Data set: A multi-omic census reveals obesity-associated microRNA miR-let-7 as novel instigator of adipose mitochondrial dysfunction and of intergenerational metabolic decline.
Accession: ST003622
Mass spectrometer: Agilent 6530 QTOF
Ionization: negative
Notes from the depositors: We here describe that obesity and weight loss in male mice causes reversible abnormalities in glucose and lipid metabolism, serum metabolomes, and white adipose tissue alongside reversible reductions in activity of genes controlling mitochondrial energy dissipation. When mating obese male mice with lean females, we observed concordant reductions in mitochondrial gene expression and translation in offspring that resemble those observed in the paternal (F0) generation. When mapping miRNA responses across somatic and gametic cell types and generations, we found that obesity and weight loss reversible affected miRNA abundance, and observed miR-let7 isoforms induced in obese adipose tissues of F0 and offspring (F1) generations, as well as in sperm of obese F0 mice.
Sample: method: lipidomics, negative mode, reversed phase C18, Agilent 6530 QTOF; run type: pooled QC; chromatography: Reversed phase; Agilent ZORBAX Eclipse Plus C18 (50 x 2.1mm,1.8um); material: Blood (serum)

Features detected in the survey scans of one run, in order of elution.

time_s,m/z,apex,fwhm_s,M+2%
758,217.125,2.0e3,9,-
758,421.157,1.2e3,7,-
758,219.010,1.1e3,5,-
758,875.010,1.1e3,18,-
759,159.080,2.5e3,10,-
759,456.026,1.2e3,4,-
759,520.971,2.1e3,32,-
759,226.001,1.8e3,5,-
759,198.045,1.3e3,13,-
759,337.237,1.1e3,5,-
759,195.085,1.1e3,12,-
760,341.111,1.9e3,50,-
760,308.002,1.9e3,22,-
760,285.034,1.3e3,6,-
760,373.206,1.2e3,18,-
760,239.005,1.2e3,3,-
760,827.010,1.2e3,8,-
760,138.024,1.1e3,15,-
760,297.084,1.1e3,9,-
760,241.099,1.3e3,5,-
760,859.018,1.2e3,11,-
760,182.993,1.1e3,17,-
761,359.000,2.1e3,120,-
761,650.995,1.3e3,67,-
761,859.005,1.2e3,4,-
761,676.988,1.1e3,7,-
761,374.995,1.6e3,8,-
761,219.008,1.1e3,6,-
762,930.987,1.4e3,104,-
762,225.027,2.4e3,20,-
762,486.993,1.4e3,39,-
762,1019.010,1.2e3,13,-
762,221.002,1.1e3,3,-
762,560.998,1.1e3,4,-
762,909.010,1.1e3,22,-
763,457.001,1.9e3,13,-
763,633.232,1.6e3,6,-
763,465.018,1.4e3,32,-
764,522.998,1.9e3,8,-
764,309.177,1.4e3,13,-
